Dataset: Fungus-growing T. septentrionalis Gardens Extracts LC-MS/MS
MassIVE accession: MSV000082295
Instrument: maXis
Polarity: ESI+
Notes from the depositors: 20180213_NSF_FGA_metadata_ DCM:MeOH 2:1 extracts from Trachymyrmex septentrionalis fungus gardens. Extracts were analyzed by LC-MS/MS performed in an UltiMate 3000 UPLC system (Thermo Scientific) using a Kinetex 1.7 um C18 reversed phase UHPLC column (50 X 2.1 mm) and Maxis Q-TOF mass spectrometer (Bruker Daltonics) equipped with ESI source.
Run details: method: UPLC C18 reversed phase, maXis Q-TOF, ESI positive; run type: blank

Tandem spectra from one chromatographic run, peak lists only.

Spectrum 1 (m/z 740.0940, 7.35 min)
95.0839 5
112.0464 7
141.0502 13
142.0598 4
175.1072 6
185.0889 7
233.2276 6
236.1455 17
242.1375 34
243.1500 5
384.2627 4
457.3606 7
474.3781 38
475.3800 16
482.3849 10
500.3932 17
554.0125 7
652.1962 5
652.3286 5
698.9956 4
736.6119 6
740.0917 100

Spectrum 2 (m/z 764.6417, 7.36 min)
144.1062 9
167.9972 7
185.0766 12
236.1534 12
272.0515 9
313.2680 9
337.2773 9
459.1886 7
467.7317 9
482.3684 10
486.4781 11
497.3963 7
498.3794 17
500.3900 26
501.3142 8
501.3923 7
502.3997 16
503.4142 24
504.4099 7
576.5179 12
577.5146 7
764.6401 100

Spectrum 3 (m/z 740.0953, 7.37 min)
112.0502 6
125.0594 6
129.0673 7
141.0464 8
145.1000 6
170.0939 11
185.0211 7
185.0805 9
236.1471 17
237.1474 8
242.1340 33
243.1401 16
384.8496 6
474.3720 44
475.3755 28
476.4211 8
500.3976 30
500.4371 8
677.2664 7
736.6205 6
737.6084 15
740.0964 100

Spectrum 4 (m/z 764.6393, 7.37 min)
102.0535 8
149.1340 15
218.0175 10
233.2349 9
236.1471 12
239.2325 13
366.9078 9
403.1950 9
405.2717 9
419.0051 10
480.3701 13
484.4080 11
498.3864 10
500.3916 16
502.4060 33
503.4178 11
576.5118 19
577.5132 8
578.5316 10
579.2299 10
703.3475 11
764.6341 100

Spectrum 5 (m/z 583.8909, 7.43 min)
127.9933 13
154.0486 14
173.1109 14
178.9943 10
197.1291 8
200.1494 9
215.1735 14
247.0846 8
279.9775 11
295.2260 5
331.3000 6
346.3001 12
414.3034 6
446.8256 5
461.9517 7
475.9778 19
503.1882 9
558.0109 46
559.0203 11
579.6944 6
581.3598 7
583.8954 100

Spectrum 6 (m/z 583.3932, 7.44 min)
131.0883 8
199.1312 15
256.1335 12
256.8341 7
302.2412 5
302.9311 4
318.8680 6
320.1591 5
323.2219 6
379.3136 8
413.9720 8
416.1646 4
430.2272 7
481.9926 12
547.2213 5
548.0627 7
558.0135 18
558.0504 13
581.3191 12
581.5149 10
583.4008 100

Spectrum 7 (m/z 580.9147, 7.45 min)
97.0671 89
135.0004 44
139.1104 43
165.0688 52
175.1367 60
217.1243 49
227.1805 57
233.1739 100
269.2040 64
291.2292 40
324.1680 65
331.1997 47
331.2239 57
402.3128 54
446.2335 43
448.2861 39
489.2227 46
520.0985 41
545.3768 62
559.2587 51
564.5200 51
579.3600 50

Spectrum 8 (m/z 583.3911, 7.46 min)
115.0801 6
165.1638 7
199.0687 7
248.9230 5
256.9226 6
262.2640 5
337.2355 6
406.2264 5
410.7674 5
413.2770 6
435.1580 4
460.3561 5
462.0556 5
493.9800 6
516.2786 5
520.1350 5
553.3483 6
558.0157 21
559.0004 5
581.0155 6
581.3652 7
583.3907 100

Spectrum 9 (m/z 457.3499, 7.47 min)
151.9416 7
173.0256 17
183.1093 11
189.0167 11
235.1937 7
319.1316 4
321.2094 8
387.2462 10
416.2765 11
457.3482 100

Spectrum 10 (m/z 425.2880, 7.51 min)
137.0632 10
149.0364 10
155.0530 7
167.0151 11
174.0977 9
201.1754 13
227.1433 10
227.2643 15
241.1740 7
255.1426 7
270.9214 7
278.8182 7
281.1480 9
284.1680 8
312.2288 7
334.0713 12
335.1421 10
337.2341 10
351.0961 8
422.6824 9
423.2744 9
425.2875 100

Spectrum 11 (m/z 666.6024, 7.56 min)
121.0087 5
133.0086 4
153.0026 11
171.0136 7
173.0963 4
173.1391 6
193.0659 5
224.2115 5
226.9619 4
369.2650 4
373.2958 10
391.3060 29
392.2946 4
394.3179 4
540.0283 4
556.7610 4
622.0320 100
623.0251 11
627.5862 4
643.5829 10
644.5919 8
645.5995 10

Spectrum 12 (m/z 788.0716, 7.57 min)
125.0823 5
146.9876 4
165.1654 6
184.0734 100
208.9987 5
217.0586 7
257.2626 7
290.2017 6
313.2231 5
331.3395 4
392.2780 7
423.1205 5
431.3179 5
452.0883 5
510.2175 4
518.9816 5
575.5140 6
699.5488 12
700.5610 5
772.4758 5
784.5583 5
788.0767 54

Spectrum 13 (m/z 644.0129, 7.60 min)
104.9805 14
121.0124 17
138.0357 16
139.0112 13
141.1614 15
153.0043 36
155.0030 12
171.0178 100
178.0320 11
201.0345 12
228.1325 14
248.1967 15
332.1884 12
364.2747 12
370.3167 11
388.2571 16
391.3075 47
392.3145 32
393.3152 14
443.2820 12
625.5834 18
644.0119 25

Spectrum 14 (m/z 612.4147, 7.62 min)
116.9518 10
208.1288 10
217.0800 5
273.1640 6
291.1972 11
304.8387 10
307.0313 8
317.1162 10
324.1686 6
389.2715 8
391.3022 6
391.7002 7
412.2516 8
505.1887 9
505.3165 5
558.0562 11
564.3678 8
609.3252 7
609.4056 4
609.5063 4
610.5005 6
612.4172 100

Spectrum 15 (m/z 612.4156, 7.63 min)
137.0663 9
186.1227 16
212.0770 7
229.1532 10
233.1884 8
311.2881 8
313.2065 8
372.2227 8
381.2549 5
385.2540 8
430.1055 8
431.2942 6
448.0661 6
505.3634 7
516.3856 8
558.0235 13
571.1080 10
597.5298 8
603.5347 7
609.3832 6
610.3380 6
612.4109 100

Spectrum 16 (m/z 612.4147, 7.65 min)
110.0732 7
138.9084 4
165.1641 4
217.1844 3
279.0349 4
283.2529 4
309.3020 6
313.2028 5
317.2573 4
331.2112 5
335.2064 3
336.2672 4
371.1616 6
427.3159 4
471.0237 4
501.4817 6
538.5059 6
558.0010 6
573.4814 4
606.6280 3
609.9033 5
612.4124 100

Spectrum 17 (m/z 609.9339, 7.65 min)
117.0879 100
173.1355 53
233.1728 33
267.9109 31
311.1944 36
311.2973 38
313.2037 77
336.9945 36
341.2047 42
354.9742 42
404.0864 40
409.3723 38
447.3475 33
453.3593 32
499.2658 57
521.9564 33
545.3495 33
558.0250 50
565.3818 42
593.3960 36
601.4352 57
607.8547 55

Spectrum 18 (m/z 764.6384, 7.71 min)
102.0700 6
112.1206 5
236.1479 15
237.1575 4
400.9889 4
481.3754 4
482.3811 6
498.3822 19
500.3992 16
501.3998 11
502.4172 20
503.4215 5
504.4098 4
576.5073 4
577.5104 8
673.5411 4
674.5263 8
761.4379 4
761.5939 6
762.1116 4
762.5863 5
764.6362 100

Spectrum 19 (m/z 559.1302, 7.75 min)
223.0630 6
224.0627 3
225.0552 5
226.0484 5
227.0338 5
267.0059 2
281.0653 3
282.0530 6
285.0168 2
287.0130 3
289.0149 3
299.0737 3
300.0756 3
301.0667 8
303.0571 2
355.0737 2
356.0758 3
357.0778 7
358.0240 2
358.0631 2
375.1082 3
559.1365 100

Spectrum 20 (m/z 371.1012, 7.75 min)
149.0416 22
167.0513 12
167.0737 16
168.9851 12
191.9370 12
198.1241 15
225.0485 12
250.9640 11
251.9706 13
265.0189 48
267.0010 100
267.9944 37
268.9725 23
281.0523 46
283.0196 12
284.9677 13
285.0099 84
286.0126 34
287.0094 14
299.0581 29
301.0563 11
339.0661 11

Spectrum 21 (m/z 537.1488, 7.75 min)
149.0454 11
149.0600 12
150.0453 11
168.0585 11
169.0524 13
207.0343 32
223.0657 72
224.0663 53
225.0418 64
267.0042 100
268.0038 16
281.0501 80
285.0099 89
286.0122 35
299.0653 70
300.0555 21
303.0260 12
355.0734 92
356.0727 62
357.0677 31
358.0354 11
372.1246 12

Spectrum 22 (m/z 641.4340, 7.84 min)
121.0126 12
137.0107 13
155.0189 8
171.0150 10
233.1146 4
313.2218 6
372.1830 4
373.3022 6
380.2052 4
390.9042 5
391.3087 42
392.3055 9
393.3038 5
415.3118 5
496.3108 5
540.8111 5
549.6112 4
581.4344 5
587.2665 5
607.3884 4
639.5152 6
641.4333 100

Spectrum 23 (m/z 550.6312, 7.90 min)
149.0426 14
154.0100 12
238.1457 14
267.0044 14
276.2147 7
298.3548 10
302.3312 6
305.1296 6
347.1607 8
407.2397 9
437.1071 19
468.2277 8
493.9983 11
533.3650 6
536.3116 8
548.5196 8
550.6295 100

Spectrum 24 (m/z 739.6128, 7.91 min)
109.1035 5
162.0933 4
163.1468 5
200.1253 4
236.1529 14
237.1447 4
357.2746 5
381.2968 100
382.3038 28
383.3160 4
407.3002 4
456.3694 6
474.3808 55
475.3810 19
498.4303 4
500.3897 18
599.5140 6
600.5064 4
679.4641 4
736.6148 16
737.4794 7
737.6255 11

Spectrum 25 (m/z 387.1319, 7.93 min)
101.1179 12
147.0679 15
148.0622 25
148.8277 9
149.0215 28
149.0446 100
156.8388 10
167.0567 38
169.0546 10
171.0153 14
248.9699 7
249.1562 6
266.9991 18
274.1476 10
280.9420 12
281.0569 52
282.0437 14
283.0470 9
286.0142 12
299.0662 75
301.0565 14
314.2382 11

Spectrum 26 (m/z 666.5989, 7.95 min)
121.0123 42
137.0083 22
153.0054 10
171.0168 30
172.0176 14
173.0168 9
269.2109 11
357.2663 11
371.2813 10
373.2857 15
391.3109 56
392.2963 11
393.2549 10
414.3268 9
422.2751 9
523.4828 11
622.0329 100
623.0249 15
626.5754 16
643.5931 21
644.6020 13
645.5833 15

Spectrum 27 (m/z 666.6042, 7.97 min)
95.0858 11
121.0173 16
123.0142 15
137.0073 41
153.0023 92
154.9784 10
155.0174 34
171.0116 53
173.0144 15
262.9047 10
287.0490 10
373.3042 15
391.3076 46
392.3092 15
421.2462 10
528.4033 13
544.3440 10
546.3550 10
622.0289 100
623.0317 10
643.6138 15
644.6006 11

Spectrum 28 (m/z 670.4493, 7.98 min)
121.0138 18
137.0050 24
149.0969 24
171.0161 37
173.0178 17
175.0274 24
227.1150 16
233.1854 35
267.0821 17
281.0539 17
332.1606 18
355.2910 16
391.3119 32
392.2998 17
402.3230 16
448.0619 16
504.3956 19
575.5176 28
586.8647 20
622.0316 100
625.3709 17
644.5960 26

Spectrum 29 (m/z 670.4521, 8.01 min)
106.0449 5
122.0072 5
143.0699 6
171.0134 6
172.0164 15
175.1349 5
186.1212 5
218.1592 6
227.1268 5
243.7293 6
257.1816 5
319.3279 7
392.3235 10
393.3006 7
547.5034 7
574.4893 6
575.4937 10
622.0305 23
623.0408 11
644.5770 8
645.5920 9
670.4501 100

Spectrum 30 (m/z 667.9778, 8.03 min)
117.0906 12
137.0094 16
153.0046 12
155.0225 14
171.0114 38
172.0223 15
183.0512 10
284.8332 9
339.1423 10
391.3068 30
392.2541 8
392.3087 24
393.3038 14
394.3080 10
407.3018 9
577.5265 8
622.0264 100
625.5705 9
643.5983 26
644.5859 19
646.5851 17
665.4054 11

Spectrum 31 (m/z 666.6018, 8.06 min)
118.9957 13
120.9969 11
121.0162 44
122.0121 9
137.0101 50
138.0130 9
153.0059 48
155.0210 30
155.0458 10
171.0136 61
172.0147 15
173.0094 10
177.0957 9
184.0733 10
308.1937 9
355.0894 8
391.3083 37
392.3134 8
534.8098 9
547.4669 10
622.0276 100
623.0310 9

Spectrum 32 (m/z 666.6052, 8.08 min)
120.9780 13
137.0057 18
138.0143 12
147.1172 9
153.0056 39
155.0012 11
157.0079 10
171.0152 76
172.0167 23
181.0517 11
186.9756 9
291.1913 9
391.3035 40
391.3454 9
392.3034 28
475.3373 9
478.9827 9
622.0318 100
622.0918 10
623.0346 15
643.5942 24
644.5869 9

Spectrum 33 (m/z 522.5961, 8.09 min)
132.1014 100
181.0934 63
209.1219 58
247.1373 63
266.1453 58
297.2418 78
333.1022 38
359.2692 66
398.6786 45
448.2133 88
460.4073 85
478.8338 59
520.3499 66

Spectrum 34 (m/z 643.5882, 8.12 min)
121.0127 91
123.0089 17
137.0078 100
139.0162 12
145.1044 12
153.0019 41
155.0188 37
163.0423 9
171.0136 96
172.0040 11
173.0053 10
181.0524 9
185.0969 9
255.1609 10
373.2909 11
374.2992 10
391.3045 89
392.3076 26
393.3228 12
540.0159 9
640.6376 9
641.4256 10

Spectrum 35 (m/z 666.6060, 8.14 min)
97.1014 9
115.0812 16
121.0137 25
122.0141 12
122.9933 12
137.0070 19
152.9993 21
154.9964 11
155.0160 22
171.0129 94
184.8873 15
302.8102 13
391.3079 26
392.3058 13
400.9805 11
540.0073 10
622.0323 100
623.0319 15
625.5871 11
643.5932 14
644.5845 13
663.3552 11

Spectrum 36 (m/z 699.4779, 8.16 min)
95.0851 11
172.1004 12
195.9998 8
228.1321 9
306.2769 11
309.1030 10
319.1446 10
337.1658 10
413.2785 15
447.2717 9
515.3828 10
519.8210 8
563.4401 9
576.4487 8
586.2981 12
597.4329 8
600.5159 23
609.5286 11
612.3890 11
696.4519 13
697.4844 9
699.4756 100

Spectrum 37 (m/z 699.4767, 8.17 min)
164.0103 8
175.1372 7
184.0366 7
201.1597 5
222.9755 7
233.0815 6
293.1137 7
309.1305 8
325.2040 6
332.2114 7
335.2596 8
362.3368 7
524.2842 6
578.5025 7
599.4886 15
601.5341 10
653.4642 8
695.1786 6
697.3541 7
697.5613 7
697.7906 8
699.4792 100

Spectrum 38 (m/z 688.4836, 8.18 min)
99.0859 19
117.0906 56
157.0938 21
175.1368 100
220.8667 15
233.1789 34
234.1581 17
243.1313 17
291.2104 39
347.8133 19
353.2828 30
389.2397 22
407.2878 17
424.2967 16
491.3195 20
524.4129 16
548.4687 21
549.4858 64
550.4977 50
590.5280 19
591.5238 20
622.0257 18

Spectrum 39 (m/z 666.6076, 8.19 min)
121.0131 68
122.9953 12
137.0083 65
139.0120 15
153.0044 64
154.0052 20
155.0156 20
156.0074 12
170.9690 16
171.0149 88
172.0099 19
229.1546 17
243.8637 13
353.1932 14
391.3052 79
393.3166 14
397.4036 13
540.0042 21
622.0298 100
622.9989 20
623.0435 44
643.6066 19

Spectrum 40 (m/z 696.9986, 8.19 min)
117.0787 45
118.0932 32
227.1077 32
233.1756 100
357.1812 27
369.2321 30
371.2340 32
389.2587 33
398.1835 29
415.3142 31
423.1133 29
504.2740 33
527.3793 35
597.4672 39
598.4895 44
601.5150 60
602.5070 41
603.3929 50
622.4177 31
693.4655 33
693.6588 32
695.4385 40

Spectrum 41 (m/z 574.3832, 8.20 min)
181.1643 8
191.0620 8
207.1345 8
225.8636 9
240.8808 9
245.1095 13
267.1035 13
271.1402 12
280.8314 8
303.2306 11
326.1840 16
334.9678 9
346.0282 11
372.1624 7
416.0349 12
449.8831 8
489.9981 13
496.1840 8
536.5091 10
571.5922 11
572.0138 9
574.3797 100

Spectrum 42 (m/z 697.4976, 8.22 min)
120.9834 47
139.0759 61
157.1058 80
158.1267 46
175.1336 72
184.0737 43
215.1613 56
241.2436 43
263.2215 63
291.2140 90
305.1904 53
391.2921 41
458.3531 42
497.3908 52
527.4148 43
575.5067 58
577.5209 75
598.4843 57
599.5095 74
694.4515 78
694.5811 45
695.4668 100

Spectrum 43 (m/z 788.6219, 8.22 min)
113.0582 4
184.0741 100
184.1035 6
185.0775 11
186.0776 12
189.1680 4
207.9998 8
265.2559 5
301.2049 4
311.2623 5
406.3308 4
515.1815 4
579.5332 4
596.1484 4
605.5698 7
698.5459 5
699.5495 9
700.5461 9
743.6470 4
775.5337 4
786.6046 14
786.6714 4

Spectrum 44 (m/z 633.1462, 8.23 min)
149.1278 3
209.0340 3
225.0593 6
226.0433 4
228.0325 3
267.0076 3
283.0530 3
287.0056 5
292.9754 2
300.0680 3
301.0467 3
314.0626 3
355.0473 2
356.0717 6
357.0677 9
358.0783 3
359.0196 4
374.0672 4
422.2592 3
449.3789 3
488.9223 3
633.1484 100

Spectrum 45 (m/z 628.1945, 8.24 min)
149.0432 8
167.0566 9
207.0331 14
223.0638 53
224.0633 7
225.0429 32
266.9994 33
268.0016 7
268.9857 6
281.0511 29
282.0551 6
285.0091 36
286.0086 12
297.0810 6
299.0606 40
300.0619 9
341.0184 16
355.0692 100
356.0690 38
357.0707 22
359.0278 15
371.1018 13

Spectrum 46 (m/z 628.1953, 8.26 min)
149.0464 9
207.0320 11
223.0651 64
224.0648 10
225.0450 34
266.9997 32
268.0000 9
269.0002 7
281.0497 35
282.0502 12
285.0103 35
286.0115 9
297.0812 8
299.0612 38
300.0644 11
301.0626 6
341.0170 25
355.0706 100
356.0705 39
357.0670 23
359.0313 14
371.0984 8

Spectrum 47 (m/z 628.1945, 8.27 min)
137.0077 20
171.0161 36
207.0338 26
223.0616 96
224.0619 34
225.0422 61
266.9998 38
281.0520 59
282.0473 16
285.0095 48
299.0656 61
300.0612 20
339.0455 14
355.0692 100
356.0698 59
357.0787 24
359.0294 16
360.0206 16
371.0960 18
372.0969 16
429.0736 18
430.0934 13

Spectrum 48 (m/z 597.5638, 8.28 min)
99.0624 23
107.0463 17
113.0809 46
114.0776 19
115.0736 19
117.0615 16
125.1293 15
144.9162 15
169.1471 21
180.9759 15
207.1764 15
228.9990 16
251.2194 16
268.9984 21
275.1619 15
284.2509 17
331.2953 24
345.2926 23
433.4791 21
543.4538 17
579.5372 29
597.5681 100

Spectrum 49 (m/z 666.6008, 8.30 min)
121.0145 40
122.0010 12
122.0169 10
137.0101 30
139.0110 9
153.0016 16
155.0220 16
163.1142 7
171.0149 59
172.0128 20
300.8011 9
354.0093 7
359.0290 7
391.3073 35
392.3039 17
506.4390 8
540.0045 11
622.0276 100
622.8476 7
623.0353 7
662.4628 7
664.4827 7

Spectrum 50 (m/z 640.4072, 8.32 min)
121.0130 30
137.0079 20
153.0022 37
171.0104 10
173.0123 11
193.0966 12
275.2010 12
300.2204 15
306.2669 10
311.2470 24
371.1734 10
373.3000 19
391.3069 62
392.3123 20
475.1872 19
541.3891 14
617.3911 12
625.5609 11
626.5895 19
635.3688 14
638.1635 12
640.4101 100

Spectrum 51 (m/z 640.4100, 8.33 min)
121.0166 11
135.0762 14
137.0043 22
153.0030 47
171.0160 28
171.1032 15
190.0884 12
197.0443 14
197.1163 16
283.1267 11
353.3404 14
373.3309 15
391.2943 42
392.3051 24
409.2823 11
575.1122 14
617.4022 19
625.5662 20
637.5346 14
638.5643 14
638.6189 13
640.4032 100

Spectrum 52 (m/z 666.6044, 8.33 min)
115.0806 10
121.0138 100
137.0073 54
138.0099 27
139.0162 14
153.0048 42
154.0022 17
155.0130 16
171.0180 48
173.0110 10
197.0829 12
333.2688 12
373.2898 12
391.2702 10
391.3047 50
392.3025 14
443.1922 13
455.3721 17
622.0201 83
643.5749 11
644.5988 11
663.4761 11

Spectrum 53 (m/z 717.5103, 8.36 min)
117.0904 10
124.1225 5
140.0692 5
175.1352 10
184.8898 5
186.1264 5
191.2102 5
211.1418 5
233.1750 11
239.2380 7
291.2188 9
351.2519 5
389.2484 8
429.2817 5
505.3424 5
575.5026 100
576.5084 44
577.5213 38
578.5190 13
579.5234 7
619.4432 5
677.3552 6

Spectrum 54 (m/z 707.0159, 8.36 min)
115.0767 17
117.0890 100
118.0891 18
136.0591 21
175.1309 32
176.1386 24
178.1310 22
203.1307 14
215.1762 24
233.1732 69
253.2286 18
293.2051 15
309.2269 18
332.2729 15
375.2399 16
481.2903 14
563.5006 15
618.3655 17
636.3723 21
673.4796 18
705.3517 15
705.4197 16

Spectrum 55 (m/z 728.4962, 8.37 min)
95.0896 5
115.0763 4
175.1352 4
187.1450 4
190.9127 4
192.9833 4
223.1322 3
231.1144 5
291.2187 3
302.2068 4
322.2728 3
356.0818 4
439.2105 4
452.2111 3
490.9146 4
503.3322 3
591.3016 3
606.4086 3
688.4723 4
718.5129 4
721.5377 4
728.4934 100

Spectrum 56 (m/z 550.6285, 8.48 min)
164.9233 8
184.0759 10
244.8391 10
267.0068 11
283.0547 6
298.3369 8
326.2326 6
395.2469 8
491.2676 5
493.9949 7
548.0548 5
550.6281 100

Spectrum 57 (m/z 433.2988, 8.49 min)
149.0241 19
169.0480 14
179.0002 100
180.9980 12
194.9987 29
195.9910 13
196.9794 16
197.0125 45
198.9684 16
199.0081 13
210.9875 19
213.0080 40
213.9986 13
214.9823 51
247.0127 18
249.0782 22
263.0987 14
265.0746 12
269.0924 14
269.1554 16
379.3063 15
433.2931 14

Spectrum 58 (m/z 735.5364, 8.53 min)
116.0810 69
117.0905 100
162.9716 35
175.1063 38
175.1324 71
176.1349 100
233.1729 50
234.0655 34
239.2329 34
260.1968 46
299.1584 38
412.3310 32
472.3517 40
474.3718 36
572.4506 33
575.4968 57
591.5375 61
596.4797 37
719.4529 38
733.5269 58
733.7424 43
735.5439 53

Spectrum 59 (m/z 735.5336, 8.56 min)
117.0903 100
157.1233 28
159.1401 29
175.1331 81
233.1779 62
267.2699 23
271.1575 21
286.8312 25
313.2765 20
316.2690 22
318.1335 25
328.2425 21
474.3858 36
500.3987 22
503.3870 26
591.5284 36
592.5356 25
665.4779 25
689.5085 28
695.4509 22
717.5503 23
733.4957 40

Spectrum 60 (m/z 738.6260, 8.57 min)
113.0583 15
115.0720 13
117.0926 64
163.0850 12
164.0080 15
175.1376 19
237.0750 12
237.1522 21
333.2294 12
456.3783 11
473.2801 14
474.3818 100
475.3768 30
498.3767 12
500.3880 35
517.3740 12
599.5048 34
601.5084 21
643.4828 13
690.4445 12
736.6053 77
738.6176 91

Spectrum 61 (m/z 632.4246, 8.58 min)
164.0781 65
169.1597 61
285.0317 46
299.0205 63
299.7207 54
310.0458 49
316.1429 56
345.9892 100
375.0412 56
383.3198 67
388.2809 98
402.8389 78
433.3339 42
441.1859 41
449.0830 56
565.2653 64
578.5745 53
585.4072 42
612.5268 52
617.3787 39
623.2464 59
629.4094 59

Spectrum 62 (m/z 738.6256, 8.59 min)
111.1219 14
115.0714 11
117.0935 23
128.0337 10
144.1044 16
164.0069 12
175.1317 20
236.1494 35
249.1855 10
271.1186 10
290.9947 11
413.1797 13
436.8858 12
461.2013 12
474.3768 28
475.3729 20
475.4083 12
498.3775 12
563.4955 16
601.5137 12
736.6116 57
738.6211 100

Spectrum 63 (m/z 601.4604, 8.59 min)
160.9449 11
178.1164 13
184.0372 9
185.1381 12
190.8955 8
194.0911 13
209.0895 22
219.9174 14
281.9709 10
315.0623 10
344.9759 9
421.2317 13
518.5614 8
539.4537 10
545.7284 8
557.4366 14
558.0447 7
563.4752 8
585.1023 16
598.4337 8
599.1495 10
601.4672 100
